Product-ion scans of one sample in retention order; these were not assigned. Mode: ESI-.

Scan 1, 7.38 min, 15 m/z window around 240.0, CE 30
57.0331:32
59.0125:29
87.0073:100
97.0646:27
99.0436:18
102.9554:56
104.9526:32
112.9841:27
118.9650:19
146.9599:92
173.0233:16
174.9549:66
233.1541:19
239.0681:21

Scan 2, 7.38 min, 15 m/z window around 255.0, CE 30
87.0073:3
112.9843:6
255.2325:100

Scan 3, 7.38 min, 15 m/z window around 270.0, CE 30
57.0332:14
59.0124:15
87.0074:21
96.9586:46
117.0331:17
121.0281:30
127.1114:31
134.0360:54
151.0023:19
265.1474:27
269.0450:100
269.2122:12
269.2481:39
270.0482:19

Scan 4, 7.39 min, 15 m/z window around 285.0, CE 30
281.2477:4
283.2638:100
284.2671:20
285.2695:2

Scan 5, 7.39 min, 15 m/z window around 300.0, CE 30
57.0331:23
87.0073:33
96.9586:29
102.9553:82
108.0202:38
109.0280:24
112.9843:43
183.0112:69
277.0867:22
297.1528:100
297.2437:73
297.2802:83
298.1565:21
298.2842:25

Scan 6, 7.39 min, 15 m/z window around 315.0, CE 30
57.0332:15
87.0074:13
97.0642:6
99.0438:12
104.9523:5
112.9843:49
146.9602:7
183.0110:64
184.0161:7
255.2315:5
311.1685:100
311.2933:10
312.1710:20
313.1668:7

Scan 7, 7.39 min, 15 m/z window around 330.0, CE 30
57.0331:12
68.9944:26
87.0072:15
97.0643:9
166.9927:14
183.0111:59
184.0161:8
255.2323:13
311.2768:9
325.1837:100
325.3112:14
326.1872:21
327.3087:58
328.3116:16

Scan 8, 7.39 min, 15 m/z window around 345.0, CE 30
57.0332:25
59.0124:14
87.0072:27
97.0646:12
102.9554:11
183.0110:70
184.0149:10
283.2640:92
284.2672:20
339.1997:100
339.2899:16
339.3274:17
340.2025:22
343.3042:20

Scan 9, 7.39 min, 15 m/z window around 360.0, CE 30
57.0332:100
59.0124:41
87.0076:84
92.9266:37
94.9236:37
97.0644:46
102.9553:78
112.9842:36
113.0596:31
146.9600:34
160.9754:36
194.9813:34
297.1524:45
353.3427:43

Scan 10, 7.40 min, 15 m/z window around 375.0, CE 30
57.0332:78
59.0124:36
83.0489:47
87.0075:72
97.0647:38
102.9553:73
112.9842:79
146.9599:89
174.9548:95
210.0705:85
311.1683:100
367.3599:34
368.3622:38
373.1830:36

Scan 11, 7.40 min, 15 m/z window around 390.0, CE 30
57.0331:48
59.0124:26
61.9868:17
73.0279:22
81.0330:33
83.0488:100
87.0074:53
95.0488:17
97.0645:21
99.0440:19
112.9842:75
113.0595:15
255.2319:21
325.1811:49

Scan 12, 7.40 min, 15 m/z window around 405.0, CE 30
57.0331:100
59.0124:71
83.0488:62
87.0073:100
92.9264:28
97.0644:34
99.0437:32
102.9553:46
112.9842:39
113.0592:41
115.9198:26
183.0124:31
339.2008:45
388.2758:27

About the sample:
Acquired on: Thermo Q Exactive Orbitrap
Material: small molecule standard mixes
Method: negative ion mode, C18 reversed phase
Run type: standard
Sample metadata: chromatography: Reversed phase; Thermo Hypersil GOLD aQ C18 (100 x 2.1mm,1.9um); sample source: standards (STD); pulldowngroup: standards
Title: The native small molecule interaction landscape of transcription factors and essential enzymes in E. coli
Repository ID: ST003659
